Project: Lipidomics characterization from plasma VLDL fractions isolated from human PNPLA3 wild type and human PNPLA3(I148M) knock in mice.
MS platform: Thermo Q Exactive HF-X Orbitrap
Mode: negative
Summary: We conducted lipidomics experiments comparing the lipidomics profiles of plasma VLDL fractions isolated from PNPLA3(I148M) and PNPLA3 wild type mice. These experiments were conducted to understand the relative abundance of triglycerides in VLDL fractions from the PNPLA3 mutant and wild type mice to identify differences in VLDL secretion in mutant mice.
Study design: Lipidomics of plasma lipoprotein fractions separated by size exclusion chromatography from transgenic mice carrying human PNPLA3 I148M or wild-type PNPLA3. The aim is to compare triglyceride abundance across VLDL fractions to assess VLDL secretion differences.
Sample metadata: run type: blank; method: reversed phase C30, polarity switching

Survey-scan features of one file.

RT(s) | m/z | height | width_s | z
1190 | 557.8342 | 2.1e5 | 3 | -
1190 | 348.8701 | 1.3e5 | 40 | -
1190 | 227.0281 | 1.0e5 | 11 | -
1190 | 315.0825 | 8.8e4 | 10 | -
1191 | 241.0946 | 1.4e5 | 11 | -
1191 | 654.8269 | 1.2e5 | 18 | -
1191 | 239.9029 | 9.8e4 | 13 | -
1191 | 367.9073 | 7.4e4 | 28 | -
1192 | 439.8895 | 1.1e5 | 60 | -
1193 | 243.0605 | 1.3e5 | 87 | -
1193 | 554.5050 | 1.1e5 | 38 | -
1193 | 656.8869 | 9.5e4 | 20 | -
1193 | 300.0816 | 9.4e4 | 26 | -
1193 | 281.9863 | 8.6e4 | 11 | -
1194 | 224.8936 | 1.7e5 | 5 | -
1194 | 582.5572 | 1.4e5 | 10 | -
1194 | 482.9580 | 1.1e5 | 98 | -
1194 | 702.5896 | 8.4e4 | 8 | -
1194 | 341.1585 | 7.9e4 | 12 | -
1194 | 539.5289 | 7.7e4 | 5 | -
1195 | 1965.9314 | 1.2e5 | 6 | -
1197 | 342.0536 | 1.1e5 | 22 | -
1197 | 231.0484 | 9.3e4 | 12 | -
1197 | 300.9763 | 9.1e4 | 5 | -
1197 | 470.9127 | 7.9e4 | 9 | -
1198 | 484.9553 | 1.4e5 | 31 | -
1198 | 345.9831 | 9.0e4 | 6 | -
1198 | 713.6216 | 9.0e4 | 9 | -
1198 | 375.1642 | 1.2e5 | 18 | -
1198 | 250.1603 | 1.2e5 | 8 | -
1198 | 1012.8756 | 1.0e5 | 6 | -
1198 | 763.6060 | 9.3e4 | 21 | -
1198 | 247.9824 | 9.1e4 | 9 | -
1198 | 1466.9709 | 9.1e4 | 9 | -
1198 | 553.5454 | 9.1e4 | 10 | -
1198 | 582.5358 | 8.0e4 | 7 | -
1198 | 203.0205 | 6.5e4 | 4 | -
1199 | 1766.9515 | 1.4e5 | 35 | -
1199 | 253.0893 | 7.8e4 | 6 | -
1200 | 772.9591 | 1.6e5 | 19 | -
1200 | 840.9472 | 1.2e5 | 7 | -
1201 | 236.9298 | 2.0e5 | 95 | -
1201 | 1265.9825 | 1.5e5 | 7 | -
1201 | 273.1207 | 1.5e5 | 15 | -
1201 | 285.9092 | 1.4e5 | 13 | -
1201 | 301.1153 | 1.3e5 | 23 | -
1201 | 371.1690 | 1.1e5 | 25 | -
1202 | 249.0235 | 1.5e5 | 3 | -
1202 | 794.9522 | 1.3e5 | 52 | -
1202 | 352.8543 | 1.1e5 | 12 | -
1202 | 213.0992 | 9.0e4 | 13 | -
1202 | 204.9403 | 8.9e4 | 18 | -
1202 | 235.9192 | 8.6e4 | 12 | -
1202 | 556.8715 | 8.0e4 | 9 | -
1202 | 588.8354 | 6.6e4 | 6 | -
1203 | 384.9489 | 1.8e5 | 62 | -
1203 | 604.8520 | 1.4e5 | 32 | -
1203 | 500.9068 | 1.2e5 | 17 | -
1203 | 266.9106 | 9.6e4 | 9 | -
1203 | 654.8270 | 8.7e4 | 8 | -
1203 | 301.5279 | 8.4e4 | 9 | -
1204 | 428.9639 | 1.1e5 | 39 | -
1204 | 385.9394 | 1.1e5 | 34 | -
1205 | 1666.9600 | 1.5e5 | 44 | -
1205 | 454.4357 | 9.1e4 | 10 | -
1205 | 221.1545 | 1.4e5 | 10 | -
1205 | 315.0821 | 1.1e5 | 21 | -
1205 | 1866.9444 | 1.1e5 | 33 | -
1205 | 345.9829 | 7.8e4 | 6 | -
1206 | 597.5716 | 9.1e4 | 8 | -
1207 | 428.1015 | 1.1e5 | 5 | -
1207 | 227.0283 | 1.0e5 | 5 | -
1207 | 286.1164 | 9.1e4 | 8 | -
1208 | 524.5138 | 2.1e5 | 79 | -
1208 | 202.9179 | 9.4e4 | 35 | -
1208 | 386.1302 | 8.2e4 | 15 | -
1208 | 203.0600 | 7.6e4 | 9 | -
1208 | 227.0928 | 6.8e4 | 11 | -
1209 | 715.6149 | 1.3e5 | 11 | -
1209 | 691.6994 | 7.3e4 | 7 | -
1211 | 656.8232 | 9.9e4 | 5 | -
1211 | 257.1259 | 9.1e4 | 6 | -
1211 | 514.8945 | 8.8e4 | 21 | -
1211 | 384.0840 | 8.7e4 | 22 | -
1211 | 1012.8763 | 8.8e4 | 5 | -
1212 | 224.8912 | 2.1e5 | 56 | -
1212 | 840.9464 | 1.0e5 | 11 | -
1212 | 385.1349 | 7.5e4 | 8 | -
1213 | 249.0232 | 1.7e5 | 19 | -
1213 | 1965.9352 | 1.3e5 | 5 | -
1213 | 1566.9669 | 1.2e5 | 41 | -
1213 | 300.9759 | 8.4e4 | 6 | -
1214 | 315.1425 | 1.1e5 | 9 | -
1215 | 656.8865 | 9.2e4 | 14 | -
1215 | 442.8951 | 8.0e4 | 12 | -
1216 | 247.7950 | 7.1e4 | 5 | -
1217 | 245.9891 | 1.2e5 | 30 | -
1217 | 665.6261 | 1.1e5 | 6 | -
1217 | 259.9361 | 1.1e5 | 25 | -
1217 | 255.1100 | 9.8e4 | 13 | -
1217 | 264.9346 | 9.7e4 | 19 | -
1217 | 507.8769 | 8.5e4 | 10 | -
1217 | 342.0534 | 8.3e4 | 10 | -
1217 | 231.0487 | 7.3e4 | 6 | -
1218 | 426.9853 | 1.0e5 | 16 | -
1218 | 471.9434 | 8.4e4 | 20 | -
1218 | 597.5720 | 9.6e4 | 6 | -
1218 | 227.1152 | 8.0e4 | 10 | -
1219 | 262.1238 | 1.2e5 | 6 | -
1219 | 525.4523 | 1.1e5 | 14 | -
1220 | 232.9319 | 1.8e5 | 64 | -
1220 | 414.1250 | 1.4e5 | 52 | -
1220 | 582.5573 | 1.3e5 | 16 | -
1220 | 246.9776 | 1.3e5 | 53 | -
1220 | 239.9030 | 1.1e5 | 7 | -
1220 | 209.9265 | 1.1e5 | 47 | -
1220 | 708.6971 | 1.1e5 | 10 | -
1220 | 563.5417 | 8.0e4 | 11 | -
1220 | 346.9975 | 6.7e4 | 4 | -
1221 | 793.6303 | 1.8e5 | 66 | -
1221 | 273.1207 | 1.1e5 | 17 | -
1222 | 248.8265 | 1.2e5 | 4 | -
1222 | 713.6218 | 1.1e5 | 24 | -
1222 | 484.9558 | 1.1e5 | 11 | -
1222 | 250.9644 | 8.6e4 | 18 | -
1223 | 1592.3754 | 1.8e5 | 6 | 1
1223 | 1265.9821 | 1.6e5 | 49 | -
1223 | 385.9396 | 1.1e5 | 10 | -
1223 | 371.1691 | 7.6e4 | 4 | -
1224 | 365.1353 | 1.1e5 | 10 | -
1225 | 372.1273 | 9.9e4 | 36 | -
1225 | 301.5258 | 9.2e4 | 16 | -
1225 | 571.5195 | 8.2e4 | 10 | -
1225 | 1011.8731 | 1.4e5 | 8 | 1
1225 | 352.8547 | 1.4e5 | 10 | -
1226 | 249.1185 | 1.0e5 | 14 | -
1227 | 554.5056 | 1.3e5 | 52 | -
1227 | 248.8297 | 1.1e5 | 4 | -
1227 | 241.0949 | 1.1e5 | 40 | -
1227 | 482.4668 | 1.1e5 | 31 | -
1227 | 244.1068 | 1.1e5 | 16 | -
1227 | 468.4511 | 1.1e5 | 13 | -
1227 | 221.1544 | 1.1e5 | 20 | -
1227 | 286.1161 | 1.0e5 | 10 | -
1227 | 239.9029 | 9.9e4 | 8 | -
1227 | 427.1566 | 9.1e4 | 10 | -
1228 | 650.6550 | 1.1e5 | 9 | -
1228 | 466.9454 | 1.0e5 | 6 | -
1229 | 557.8344 | 2.1e5 | 9 | -
1229 | 204.9403 | 1.1e5 | 27 | -
1229 | 526.4746 | 1.1e5 | 19 | -
1229 | 285.9093 | 1.0e5 | 7 | -
1230 | 454.4356 | 1.1e5 | 14 | -
1230 | 264.9345 | 1.1e5 | 12 | -
1231 | 763.6058 | 1.3e5 | 14 | -
1231 | 808.7851 | 1.3e5 | 10 | -
1231 | 715.6149 | 1.1e5 | 5 | -
1231 | 522.9108 | 9.1e4 | 7 | -
1231 | 323.0366 | 7.6e4 | 7 | -
1232 | 863.8445 | 1.3e5 | 14 | -
1232 | 794.9522 | 1.2e5 | 54 | -
1232 | 300.0818 | 1.1e5 | 13 | -
1232 | 469.4271 | 9.4e4 | 7 | -
1232 | 756.9460 | 1.2e5 | 21 | -
1233 | 737.7032 | 1.8e5 | 6 | -
1233 | 665.6488 | 1.5e5 | 9 | -
1233 | 763.7561 | 1.3e5 | 5 | -
1233 | 1766.9529 | 1.3e5 | 6 | -
1233 | 385.9393 | 1.2e5 | 24 | -
1233 | 682.6443 | 9.7e4 | 5 | -
1233 | 213.0991 | 9.1e4 | 8 | -
1233 | 245.9891 | 8.2e4 | 12 | -
1233 | 443.3734 | 8.2e4 | 8 | -
1234 | 257.1256 | 9.9e4 | 18 | -
1234 | 497.4208 | 9.7e4 | 10 | -
1234 | 456.8979 | 9.6e4 | 7 | -
1235 | 636.6399 | 1.1e5 | 17 | -
1235 | 458.8952 | 1.1e5 | 17 | -
1235 | 341.1587 | 9.3e4 | 5 | -
1236 | 586.8383 | 1.1e5 | 38 | -
1236 | 497.4591 | 8.8e4 | 9 | -
1236 | 577.5575 | 7.1e4 | 10 | -
1237 | 512.4779 | 1.1e5 | 21 | -
1237 | 736.7288 | 9.7e4 | 17 | -
1237 | 753.7250 | 8.1e4 | 6 | -
1237 | 727.6009 | 7.8e4 | 9 | -
1238 | 526.4745 | 1.4e5 | 4 | -
1238 | 246.9777 | 1.3e5 | 21 | -
1238 | 372.1271 | 1.1e5 | 17 | -
1238 | 506.8724 | 1.0e5 | 12 | -
1238 | 568.8927 | 9.6e4 | 15 | -
1239 | 313.0467 | 1.3e5 | 16 | -
1239 | 710.6483 | 8.3e4 | 8 | -
1239 | 235.9193 | 8.2e4 | 18 | -
1239 | 385.1350 | 7.2e4 | 9 | -
1239 | 352.8544 | 1.4e5 | 6 | -
1239 | 458.3928 | 1.1e5 | 17 | -
1239 | 702.5889 | 1.0e5 | 32 | -
1239 | 374.9073 | 1.0e5 | 26 | -
1239 | 400.1088 | 7.9e4 | 3 | -
1240 | 891.8759 | 9.8e4 | 12 | -
1241 | 622.8624 | 1.3e5 | 42 | -
1241 | 232.9319 | 1.2e5 | 9 | -
1241 | 249.1170 | 1.2e5 | 4 | -
1241 | 466.9449 | 1.1e5 | 8 | -
1241 | 367.9072 | 1.0e5 | 41 | -
1241 | 384.0837 | 9.7e4 | 4 | -
1241 | 840.9465 | 9.6e4 | 5 | -
1241 | 472.4079 | 9.6e4 | 6 | -
1241 | 471.9436 | 8.6e4 | 11 | -
1241 | 314.1095 | 8.5e4 | 10 | -
1241 | 262.1236 | 7.1e4 | 7 | -
1242 | 243.0606 | 1.2e5 | 45 | -
1242 | 212.9878 | 8.3e4 | 20 | -
1242 | 285.9096 | 8.2e4 | 6 | -
1243 | 514.9221 | 1.3e5 | 17 | -
1243 | 582.5363 | 1.2e5 | 18 | -
1243 | 458.8950 | 1.1e5 | 18 | -
1243 | 399.9604 | 1.1e5 | 19 | -
1243 | 230.0416 | 8.5e4 | 4 | -
1243 | 304.1268 | 7.4e4 | 4 | -
1245 | 386.1301 | 1.3e5 | 10 | -
1245 | 294.1795 | 1.1e5 | 27 | -
1245 | 490.8587 | 1.1e5 | 5 | -
1246 | 317.0826 | 1.1e5 | 9 | -
1246 | 244.1069 | 8.5e4 | 17 | -
1246 | 610.5890 | 1.4e5 | 8 | -
1246 | 574.8852 | 1.3e5 | 31 | -
1246 | 765.7335 | 8.0e4 | 6 | -
1246 | 526.4750 | 7.9e4 | 5 | -
1247 | 650.6546 | 1.5e5 | 10 | -
1247 | 1011.8723 | 1.2e5 | 24 | -
1247 | 352.8546 | 1.0e5 | 16 | -
1247 | 301.5243 | 1.0e5 | 5 | -
1247 | 568.8923 | 9.6e4 | 11 | -
1248 | 248.8287 | 1.4e5 | 42 | -
1248 | 249.0232 | 1.3e5 | 26 | -
1248 | 753.7243 | 1.1e5 | 10 | -
1248 | 656.8866 | 8.9e4 | 12 | -
1248 | 209.9264 | 8.3e4 | 6 | -
1249 | 264.9344 | 8.6e4 | 8 | -
1250 | 501.4416 | 1.4e5 | 54 | -
1250 | 249.1201 | 1.0e5 | 10 | -
1250 | 794.6333 | 8.9e4 | 10 | -
1251 | 249.2194 | 2.1e5 | 35 | -
1251 | 345.9833 | 1.1e5 | 13 | -
1251 | 235.9195 | 8.3e4 | 7 | -
1252 | 609.5639 | 2.0e5 | 82 | -
1252 | 763.7565 | 1.2e5 | 16 | -
1252 | 497.4590 | 1.2e5 | 31 | -
1252 | 204.9401 | 8.9e4 | 10 | -
1252 | 203.0207 | 6.9e4 | 10 | -
1253 | 249.1170 | 1.2e5 | 7 | -
1253 | 456.8979 | 1.2e5 | 19 | -
1253 | 466.9450 | 1.1e5 | 4 | -
1253 | 1766.9524 | 1.4e5 | 17 | -
1253 | 793.7663 | 1.1e5 | 6 | -
1253 | 255.1099 | 8.5e4 | 17 | -
1254 | 484.9555 | 1.7e5 | 31 | -
1254 | 472.9365 | 1.6e5 | 15 | -
1254 | 791.7886 | 1.2e5 | 10 | -
1254 | 538.9266 | 7.9e4 | 7 | -
1255 | 317.0970 | 1.7e5 | 140 | -
1255 | 637.5952 | 1.7e5 | 10 | -
1255 | 202.9180 | 1.4e5 | 41 | -
1255 | 371.1689 | 1.2e5 | 13 | -
1255 | 429.3574 | 1.1e5 | 13 | -
1256 | 253.0893 | 1.1e5 | 5 | -
1257 | 278.1111 | 1.1e5 | 9 | -
1258 | 247.7951 | 1.4e5 | 24 | -
1258 | 1965.9337 | 1.4e5 | 14 | -
1258 | 250.1601 | 1.3e5 | 48 | -
1258 | 230.0976 | 1.2e5 | 75 | -
1258 | 454.4362 | 8.9e4 | 20 | -
1259 | 224.8934 | 1.6e5 | 8 | -
1259 | 656.8867 | 1.5e5 | 18 | -
1259 | 482.9580 | 1.4e5 | 21 | -
1259 | 497.4213 | 1.0e5 | 6 | -
1259 | 399.9603 | 9.7e4 | 10 | -
1259 | 230.0415 | 9.4e4 | 13 | -
1259 | 727.6499 | 9.3e4 | 11 | -
1259 | 539.4674 | 9.0e4 | 5 | -
1259 | 542.8545 | 7.6e4 | 7 | -
1259 | 457.1669 | 7.5e4 | 5 | -
1259 | 362.9415 | 7.4e4 | 12 | -
1259 | 482.4669 | 1.4e5 | 20 | -
1259 | 540.5094 | 1.3e5 | 20 | -
1259 | 317.0825 | 1.2e5 | 12 | -
1259 | 428.1018 | 1.0e5 | 48 | -
1260 | 284.9430 | 1.1e5 | 10 | -
1260 | 715.6147 | 1.1e5 | 21 | -
1260 | 440.4197 | 1.1e5 | 11 | -
1260 | 345.9831 | 8.5e4 | 7 | -
1260 | 534.9308 | 6.2e4 | 7 | -
1261 | 246.9777 | 1.4e5 | 24 | -
1261 | 427.1563 | 9.8e4 | 7 | -
1261 | 511.4374 | 7.5e4 | 5 | -
1262 | 744.6005 | 1.3e5 | 15 | -
1262 | 262.9896 | 9.9e4 | 17 | -
1262 | 227.0282 | 9.7e4 | 32 | -
1262 | 466.9448 | 7.2e4 | 7 | -
1263 | 625.6047 | 1.2e5 | 15 | -
1263 | 484.4466 | 1.2e5 | 52 | -
1263 | 285.9094 | 9.7e4 | 7 | -
1264 | 1566.9660 | 1.2e5 | 32 | -
1265 | 738.7074 | 1.6e5 | 6 | -
1265 | 386.1301 | 1.3e5 | 17 | -
1265 | 1012.8752 | 1.2e5 | 11 | -
1265 | 244.1068 | 1.0e5 | 47 | -
1265 | 766.7381 | 1.0e5 | 7 | -
1266 | 224.8912 | 2.0e5 | 13 | -
1266 | 557.8346 | 1.6e5 | 10 | -
1266 | 250.9644 | 1.3e5 | 36 | -
1266 | 287.0695 | 1.3e5 | 56 | -
1266 | 605.5893 | 9.6e4 | 7 | -
1266 | 536.9296 | 9.0e4 | 24 | -
1266 | 764.7606 | 8.9e4 | 3 | -
1266 | 457.1674 | 8.0e4 | 7 | -
1266 | 854.9629 | 1.6e5 | 13 | -
1266 | 374.9072 | 1.5e5 | 12 | -
1266 | 727.6013 | 9.3e4 | 8 | -
1266 | 385.9394 | 9.2e4 | 13 | -
1266 | 204.9700 | 7.3e4 | 11 | -
1267 | 285.9677 | 1.0e5 | 13 | -
1267 | 443.3739 | 9.6e4 | 6 | -
1268 | 582.5370 | 1.4e5 | 18 | -
1268 | 426.9854 | 1.3e5 | 35 | -
1268 | 243.0604 | 1.3e5 | 9 | -
1268 | 556.8716 | 8.2e4 | 13 | -
1269 | 458.8950 | 1.1e5 | 10 | -
1271 | 919.9058 | 1.5e5 | 8 | -
1271 | 574.8854 | 1.3e5 | 14 | -
1271 | 497.4219 | 1.0e5 | 8 | -
1271 | 470.9139 | 7.4e4 | 7 | -
1272 | 362.8761 | 1.3e5 | 13 | -
1272 | 1965.9380 | 1.1e5 | 11 | -
1272 | 300.9763 | 1.1e5 | 6 | -
1273 | 678.6863 | 1.2e5 | 7 | -
1273 | 317.0825 | 1.0e5 | 5 | -
1273 | 375.1645 | 9.7e4 | 11 | -
1273 | 248.8268 | 1.2e5 | 5 | -
1273 | 276.1038 | 9.7e4 | 10 | -
1274 | 327.0928 | 8.9e4 | 7 | -
1274 | 588.8355 | 8.8e4 | 9 | -
1275 | 727.6498 | 1.0e5 | 9 | -
1276 | 371.9016 | 1.8e5 | 5 | -
1276 | 236.9300 | 1.7e5 | 52 | -
1276 | 1666.9610 | 1.2e5 | 36 | -
1276 | 249.1192 | 1.1e5 | 20 | -
1276 | 346.8726 | 9.9e4 | 5 | -
1277 | 710.6775 | 1.4e5 | 21 | -
1277 | 584.9066 | 1.1e5 | 22 | -
1277 | 301.5249 | 1.0e5 | 13 | -
1278 | 287.0696 | 1.2e5 | 4 | -
1278 | 248.8281 | 1.0e5 | 8 | -
1278 | 249.0231 | 9.5e4 | 8 | -
1279 | 1566.9662 | 1.1e5 | 14 | -
1279 | 386.1304 | 1.0e5 | 5 | -
1279 | 264.9344 | 1.0e5 | 10 | -
1279 | 757.6478 | 1.0e5 | 10 | -
1279 | 394.9764 | 1.0e5 | 8 | -
1279 | 258.1216 | 9.5e4 | 9 | -
1279 | 618.8676 | 9.2e4 | 5 | -
1279 | 348.8700 | 9.2e4 | 11 | -
1279 | 656.8854 | 8.6e4 | 8 | -
1280 | 637.5950 | 1.7e5 | 14 | -
1280 | 355.0873 | 1.5e5 | 27 | -
1280 | 249.2125 | 1.3e5 | 7 | -
1280 | 399.9607 | 1.4e5 | 9 | -
1280 | 526.4746 | 1.2e5 | 5 | -
1280 | 249.1168 | 1.2e5 | 6 | -
1280 | 247.9816 | 1.1e5 | 8 | -
1280 | 212.9878 | 1.0e5 | 8 | -
1280 | 247.0941 | 1.0e5 | 6 | -
1280 | 781.7560 | 9.2e4 | 5 | -
1280 | 733.7460 | 8.6e4 | 12 | -
1281 | 273.1208 | 1.3e5 | 8 | -
1281 | 342.0535 | 1.3e5 | 23 | -
1281 | 225.8971 | 1.2e5 | 41 | -
1282 | 400.1092 | 1.5e5 | 11 | -
1282 | 371.1690 | 1.4e5 | 20 | -
1282 | 315.0821 | 1.0e5 | 27 | -
1282 | 859.5894 | 1.0e5 | 8 | -
1282 | 727.6491 | 9.7e4 | 4 | -
1283 | 574.8850 | 1.1e5 | 15 | -
1283 | 292.0905 | 1.1e5 | 63 | -
1284 | 678.6861 | 1.5e5 | 11 | -
1285 | 472.9366 | 1.4e5 | 36 | -
1285 | 497.4590 | 1.2e5 | 4 | -
1285 | 1012.8751 | 1.0e5 | 9 | -
1285 | 471.9436 | 9.3e4 | 11 | -
1286 | 346.8724 | 2.0e5 | 6 | -
1286 | 249.2129 | 1.9e5 | 3 | -
1286 | 374.9073 | 1.3e5 | 10 | -
1286 | 250.1599 | 1.0e5 | 8 | -
1286 | 204.9403 | 9.3e4 | 15 | -
1286 | 284.9432 | 9.2e4 | 5 | -
1286 | 213.0990 | 9.2e4 | 8 | -
1287 | 605.5894 | 1.1e5 | 19 | -
1287 | 247.7950 | 1.1e5 | 5 | -
